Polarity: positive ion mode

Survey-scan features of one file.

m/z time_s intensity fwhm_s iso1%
834.586 954 7.1e1 7 -
922.724 954 4.7e1 5 -
815.626 954 4.3e1 3 -
610.192 954 4.3e1 8 -
516.451 955 1.6e2 32 -
541.552 955 1.5e2 27 -
688.661 955 1.2e2 13 -
485.382 955 1.2e2 7 -
920.710 955 8.1e1 18 73
415.310 955 7.9e1 6 -
393.320 955 6.5e1 8 -
701.658 955 6.3e1 8 -
691.685 955 5.4e1 7 -
555.564 955 1.6e2 24 -
557.475 955 1.3e2 8 -
141.964 955 1.0e2 20 -
710.643 955 8.2e1 6 -
704.705 955 7.3e1 3 -
428.414 955 6.1e1 4 -
381.329 955 5.4e1 5 -
336.295 955 4.3e1 4 -
658.504 956 1.1e2 3 -
637.644 956 1.0e2 11 -
442.432 956 9.1e1 4 -
397.342 956 8.4e1 7 -
596.496 956 7.7e1 4 -
141.989 956 7.3e1 5 -
652.550 956 6.9e1 5 -
703.690 956 4.5e1 18 -
378.305 956 4.5e1 4 -
660.635 956 1.9e2 39 -
598.523 956 1.7e2 8 -
459.362 956 1.2e2 4 -
439.388 956 1.1e2 7 -
460.381 956 9.7e1 14 -
542.565 956 9.5e1 11 -
625.527 956 9.3e1 5 -
351.277 956 5.6e1 13 -
463.396 957 1.5e2 3 -
626.563 957 1.5e2 5 -
401.291 957 1.2e2 10 -
419.335 957 8.1e1 28 -
511.387 957 7.0e1 7 -
773.518 957 5.8e1 5 -
465.411 957 1.8e2 19 -
605.572 957 1.8e2 6 -
559.493 957 1.6e2 8 -
475.401 957 1.4e2 14 -
668.600 957 1.1e2 4 -
726.646 957 9.2e1 6 -
454.371 958 1.2e2 5 -
692.670 958 1.1e2 4 -
474.400 958 1.1e2 10 -
686.653 958 1.0e2 12 -
499.498 958 1.0e2 4 -
597.616 958 9.2e1 9 -
352.310 958 7.4e1 21 -
483.379 958 7.3e1 5 -
655.600 958 7.1e1 2 -
102.087 958 6.7e1 3 -
383.321 958 6.4e1 6 -
716.554 958 6.2e1 4 -
381.321 958 5.3e1 3 -
339.274 958 4.8e1 7 -
491.430 958 1.8e2 22 -
481.452 958 1.7e2 50 -
424.372 958 1.6e2 9 -
569.578 958 1.5e2 16 -
503.433 958 1.4e2 4 -
627.564 958 9.1e1 4 -
659.515 958 8.7e1 7 -
677.667 958 8.6e1 7 -
514.526 958 8.0e1 10 -
653.678 958 6.5e1 12 -
471.463 958 6.3e1 3 -
505.453 959 1.7e2 55 -
571.479 959 1.6e2 8 -
684.603 959 1.6e2 13 -
424.373 959 1.6e2 57 -
617.573 959 1.5e2 11 -
467.427 959 1.5e2 3 -
514.434 959 1.1e2 23 -
666.681 959 1.0e2 6 -
665.676 959 7.8e1 11 -
513.413 959 1.3e2 9 -
365.291 959 9.2e1 14 -
444.350 959 6.6e1 9 -
747.560 959 5.0e1 6 -
387.273 959 4.4e1 12 -
638.648 960 1.6e2 10 -
595.594 960 1.6e2 18 -
476.420 960 1.5e2 24 -
674.652 960 1.5e2 36 -
515.424 960 1.1e2 6 -
434.368 960 9.3e1 16 -
622.281 960 8.9e1 5 -
407.342 960 8.6e1 7 -
644.490 960 6.5e1 10 -
413.375 960 6.2e1 5 -
472.379 960 6.0e1 5 -
791.593 960 5.4e1 9 -
471.474 960 5.4e1 6 -
601.538 960 1.7e2 5 -
658.623 960 1.7e2 49 -
410.358 960 1.6e2 16 -
423.366 960 1.5e2 4 -
682.617 960 1.0e2 6 -
446.360 960 9.5e1 15 -
675.664 960 7.5e1 6 -
728.685 960 7.1e1 12 -
465.334 960 7.1e1 5 -
619.450 960 5.5e1 8 -
368.316 960 5.2e1 5 -
423.360 961 1.5e2 9 -
670.607 961 1.5e2 6 -
396.341 961 1.4e2 41 -
585.494 961 1.4e2 5 -
528.550 961 9.2e1 26 -
611.627 961 8.8e1 13 -
679.673 961 6.8e1 7 -
921.714 961 6.0e1 3 -
561.507 961 1.9e2 5 -
603.559 961 1.8e2 23 -
452.408 961 1.6e2 4 -
449.382 961 1.6e2 33 -
645.613 961 1.1e2 12 -
696.634 961 1.1e2 12 -
469.453 961 9.2e1 6 -
616.456 961 7.7e1 10 -
293.288 961 6.4e1 5 -
472.479 961 6.1e1 15 -
744.582 961 6.0e1 8 -
113.019 961 4.3e1 10 -
479.427 962 1.7e2 6 -
512.414 962 1.4e2 67 -
448.386 962 1.2e2 11 -
366.318 962 1.0e2 31 -
700.659 962 9.3e1 6 -
457.356 962 9.3e1 6 -
394.349 962 7.3e1 11 -
458.368 962 6.5e1 13 -
703.691 962 6.0e1 9 -
475.395 963 1.4e2 9 -
678.682 963 1.2e2 3 -
661.640 963 1.1e2 23 -
629.573 963 1.1e2 8 -
471.375 963 8.8e1 3 -
446.372 963 8.7e1 5 -
639.653 963 7.8e1 4 -
687.651 963 6.6e1 11 -
413.387 963 5.6e1 6 -
432.359 963 5.5e1 22 -
375.274 963 5.5e1 7 -
694.722 963 5.1e1 4 -
426.396 963 1.7e2 11 -
437.381 963 1.6e2 14 -
613.530 963 1.2e2 2 -
515.431 963 1.2e2 25 -
473.374 963 1.2e2 14 -
596.499 963 9.7e1 6 -
583.486 963 8.1e1 3 -
598.625 963 8.0e1 7 -
714.570 963 7.5e1 7 -
149.027 963 7.5e1 13 -
398.365 963 4.9e1 8 -
517.445 964 1.6e2 17 -
447.368 964 1.6e2 8 -
450.404 964 1.5e2 92 -
633.606 964 1.5e2 19 -
411.362 964 1.1e2 5 -
806.546 964 9.4e1 5 -
834.569 964 5.6e1 3 -
417.328 964 5.0e1 5 -
557.465 964 1.5e2 6 -
684.627 964 1.0e2 5 -
408.364 964 8.6e1 14 -
420.353 964 6.0e1 4 -
644.477 964 5.9e1 9 -
705.699 964 5.4e1 13 -
102.094 964 5.0e1 7 -
610.186 964 4.9e1 7 -
768.682 964 4.1e1 6 -
681.704 964 4.1e1 5 -
626.560 965 1.6e2 6 -
569.579 965 1.5e2 11 -
674.645 965 1.4e2 3 -
488.416 965 1.4e2 24 -
555.445 965 8.6e1 5 -
714.685 965 8.5e1 9 -
653.665 965 7.7e1 4 -
429.317 965 7.5e1 12 -
733.574 965 5.4e1 3 -
428.415 965 5.3e1 5 -
615.531 965 1.8e2 4 -
609.605 965 1.5e2 5 -
573.403 965 1.5e2 10 -
543.448 965 1.4e2 18 -
647.620 965 1.2e2 13 -
712.636 965 1.1e2 7 -
651.656 965 1.0e2 15 -
920.696 965 8.6e1 5 -
554.448 965 8.3e1 8 -
291.257 965 6.0e1 20 -
453.407 966 1.5e2 29 -
599.518 966 1.4e2 19 -
459.359 966 1.4e2 16 -
688.669 966 1.3e2 12 -
462.402 966 1.2e2 25 -
500.415 966 9.1e1 10 -
354.292 966 7.6e1 14 -
282.281 966 6.5e1 9 -
670.598 966 1.6e2 9 -
746.565 966 1.0e2 13 -
653.543 966 8.1e1 8 -
697.604 966 6.2e1 3 -
381.327 966 5.5e1 6 -
406.340 966 4.8e1 12 -
505.450 967 1.6e2 7 -
503.428 967 1.5e2 15 -
410.354 967 1.5e2 2 -
461.382 967 1.4e2 43 -
672.631 967 1.4e2 10 -
411.364 967 1.1e2 14 -
468.375 967 1.1e2 7 -
610.506 967 9.4e1 5 -
706.704 967 8.4e1 5 -
466.341 967 5.6e1 4 -
701.662 967 5.4e1 9 -
675.519 967 5.1e1 5 -
545.472 967 1.8e2 16 -
441.375 967 1.6e2 11 -
649.636 967 1.2e2 18 -
357.265 967 1.1e2 16 -
471.365 967 8.7e1 2 -
355.302 967 8.6e1 21 -
665.670 967 7.8e1 12 -
394.343 967 7.0e1 6 -
687.544 967 6.8e1 6 -
461.272 967 5.9e1 8 -
413.282 967 5.5e1 12 -
447.364 968 1.6e2 6 -
635.624 968 1.4e2 11 -
453.399 968 1.4e2 5 -
541.544 968 1.3e2 9 -
470.466 968 1.2e2 10 -
698.624 968 1.1e2 9 -
710.628 968 7.5e1 3 -
707.498 968 6.5e1 9 -
728.683 968 6.5e1 3 -
741.437 968 5.5e1 10 -
791.578 968 4.9e1 6 -
715.574 968 4.0e1 4 -
466.436 968 1.9e2 2 -
445.338 968 1.7e2 30 -
654.602 968 1.3e2 6 -
627.546 968 1.3e2 7 -
568.477 968 1.1e2 4 -
645.606 968 1.1e2 11 -
663.651 968 9.3e1 10 -
399.297 968 8.4e1 6 -
718.708 968 6.4e1 16 -
313.243 968 4.5e1 3 -
587.518 969 1.5e2 10 -
483.463 969 1.5e2 6 -
485.387 969 1.5e2 42 -
609.610 969 1.4e2 11 -
585.504 969 1.4e2 19 -
690.672 969 1.3e2 4 -
443.341 969 1.2e2 66 -
448.386 969 1.2e2 12 -
393.321 969 9.4e1 22 -
409.356 969 9.3e1 12 -
838.561 969 9.0e1 5 -
375.276 969 6.1e1 10 -
417.317 969 5.9e1 6 -
725.596 969 5.4e1 3 -
418.339 969 4.0e1 5 -
451.396 969 1.4e2 35 -
499.401 969 1.2e2 26 -
692.683 969 1.1e2 6 -
182.977 969 8.1e1 4 -
659.634 969 7.3e1 5 -
381.319 969 6.2e1 7 -
349.282 969 5.9e1 4 -
378.304 969 5.4e1 3 -
402.304 969 5.2e1 4 -
640.587 970 1.5e2 6 -
598.520 970 1.5e2 6 -
475.399 970 1.5e2 20 -
515.429 970 1.3e2 15 -
686.519 970 1.2e2 8 -
556.572 970 9.1e1 3 -
700.673 970 8.9e1 7 -
675.659 970 7.9e1 4 -
639.662 970 7.4e1 9 -
653.676 970 6.5e1 9 -
693.700 970 5.1e1 4 -
802.635 970 4.3e1 7 -
660.640 970 1.8e2 10 -
489.410 970 1.6e2 19 -
498.398 970 1.3e2 49 -
623.627 970 1.3e2 5 -
657.571 970 1.2e2 4 -
425.380 970 1.2e2 30 -
377.294 970 1.1e2 12 -
471.378 970 8.6e1 3 -
389.287 970 7.7e1 11 -
403.308 970 6.4e1 10 -
485.486 970 6.1e1 5 -
731.573 970 5.2e1 13 -
456.362 970 4.6e1 6 -
343.307 970 3.9e1 4 -
542.450 971 1.8e2 24 -
465.342 971 1.8e2 10 -
557.468 971 1.6e2 10 -
467.432 971 1.6e2 4 -
401.290 971 1.5e2 16 -
474.400 971 1.1e2 12 -
460.376 971 9.8e1 6 -
456.453 971 7.8e1 5 -
674.645 971 1.8e2 8 -
619.590 971 1.7e2 14 -
664.655 971 1.7e2 10 -
595.587 971 1.7e2 13 -
435.367 971 1.6e2 27 -
573.410 971 1.4e2 7 -
497.480 971 1.4e2 8 -
319.300 971 1.2e2 5 -
666.680 971 1.0e2 6 -
357.262 971 1.0e2 10 -
338.344 971 8.8e1 15 -
920.708 971 8.2e1 13 -
643.598 971 7.7e1 5 -
394.346 971 7.5e1 6 -
706.711 971 7.3e1 8 -
354.294 971 6.8e1 7 -
102.090 971 6.6e1 5 -
751.527 971 4.9e1 4 -
589.534 972 1.9e2 6 -
502.427 972 1.3e2 9 -
501.414 972 1.2e2 36 -
682.609 972 1.1e2 13 -
555.445 972 8.7e1 3 -
754.653 972 6.9e1 4 -
371.283 972 6.3e1 4 -
486.504 972 5.3e1 10 -
395.344 972 5.0e1 19 -
720.720 972 4.6e1 4 -
391.295 972 1.4e2 25 -
621.616 972 1.4e2 4 -
365.290 972 9.5e1 15 -
596.497 972 9.0e1 4 -
696.630 972 8.4e1 9 -
689.667 972 7.0e1 10 -
553.431 972 6.6e1 5 -
565.422 972 6.3e1 4 -
921.699 972 6.1e1 6 -
402.293 972 5.0e1 5 -
383.332 972 4.9e1 4 -
398.371 972 4.2e1 5 -
529.433 973 1.8e2 14 -
598.531 973 1.7e2 7 -
658.511 973 1.6e2 25 -
647.616 973 1.3e2 11 -
652.662 973 1.3e2 10 -
678.677 973 1.3e2 13 -
439.394 973 1.2e2 18 -
597.503 973 1.1e2 4 -
645.601 973 1.1e2 5 -
500.420 973 9.9e1 6 -
513.515 973 9.1e1 3 -
434.364 973 8.6e1 6 -
363.283 973 7.8e1 8 -
497.378 973 6.0e1 6 -
217.108 973 5.1e1 9 -
660.626 973 1.9e2 4 -
642.585 973 1.7e2 7 -
477.414 973 1.6e2 50 -
514.430 973 9.6e1 8 -
710.624 973 8.6e1 6 -
499.506 973 8.6e1 6 -
625.648 973 8.5e1 8 -
716.684 973 8.3e1 5 -
525.413 973 7.5e1 8 -
397.348 973 7.2e1 10 -
458.366 973 5.8e1 6 -
656.592 974 1.9e2 7 -
612.539 974 1.8e2 8 -
481.444 974 1.4e2 16 -
698.615 974 1.2e2 4 -
671.581 974 1.0e2 4 -
726.641 974 1.0e2 13 -
637.645 974 9.7e1 4 -
471.366 974 8.7e1 9 -
457.358 974 8.4e1 8 -
663.661 974 8.1e1 5 -
408.360 974 7.5e1 17 -
389.292 974 7.1e1 4 -
378.311 974 6.0e1 5 -
428.421 974 4.5e1 3 -
